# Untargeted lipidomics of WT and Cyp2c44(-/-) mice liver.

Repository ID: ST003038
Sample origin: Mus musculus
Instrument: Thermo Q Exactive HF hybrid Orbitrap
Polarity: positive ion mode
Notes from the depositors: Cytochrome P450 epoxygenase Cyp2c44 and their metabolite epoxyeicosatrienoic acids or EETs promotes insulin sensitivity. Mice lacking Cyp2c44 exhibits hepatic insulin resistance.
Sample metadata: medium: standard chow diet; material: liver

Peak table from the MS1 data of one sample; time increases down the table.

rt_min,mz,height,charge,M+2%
8.87,694.5623,3.4e6,1,-
8.87,539.4452,3.4e6,1,-
8.87,1527.1127,1.9e6,-,-
8.87,777.6488,1.8e6,1,-
8.87,1464.1322,1.7e6,1,-
8.87,834.6407,1.2e6,1,-
8.87,200.1501,1.0e6,-,-
8.87,1571.1788,9.4e5,-,-
8.88,540.5344,7.2e6,1,-
8.88,622.6506,6.4e6,1,-
8.88,590.5142,5.8e6,1,-
8.88,1496.1013,4.1e6,1,41
8.88,1522.1131,4.0e6,1,-
8.88,832.6655,2.5e6,1,-
8.88,708.5783,2.3e6,1,-
8.88,283.2054,2.1e6,-,-
8.88,808.5821,1.6e6,-,-
8.88,890.6639,1.5e6,1,-
8.88,1228.8713,1.5e6,1,-
8.88,643.5292,1.5e6,-,-
8.88,652.6619,1.4e6,-,-
8.88,1552.1338,1.3e6,-,-
8.88,1548.1223,1.2e6,-,-
8.90,1146.9626,8.2e6,1,-
8.90,732.5555,6.4e6,1,-
8.90,203.1792,2.7e6,-,-
8.90,600.4981,2.7e6,1,-
8.90,806.6517,2.3e6,1,-
8.90,617.5150,1.6e6,1,-
8.90,1504.1168,1.5e6,-,-
8.90,698.5715,1.3e6,-,-
8.90,1590.1646,9.3e5,-,-
8.90,754.6181,9.2e5,-,-
8.90,750.7331,8.9e5,-,-
8.91,872.6532,7.1e6,1,-
8.91,567.4769,6.2e6,1,-
8.91,1540.1630,5.2e6,1,84
8.91,672.5566,3.3e6,1,13
8.91,552.5340,3.1e6,-,-
8.91,549.4654,3.1e6,1,-
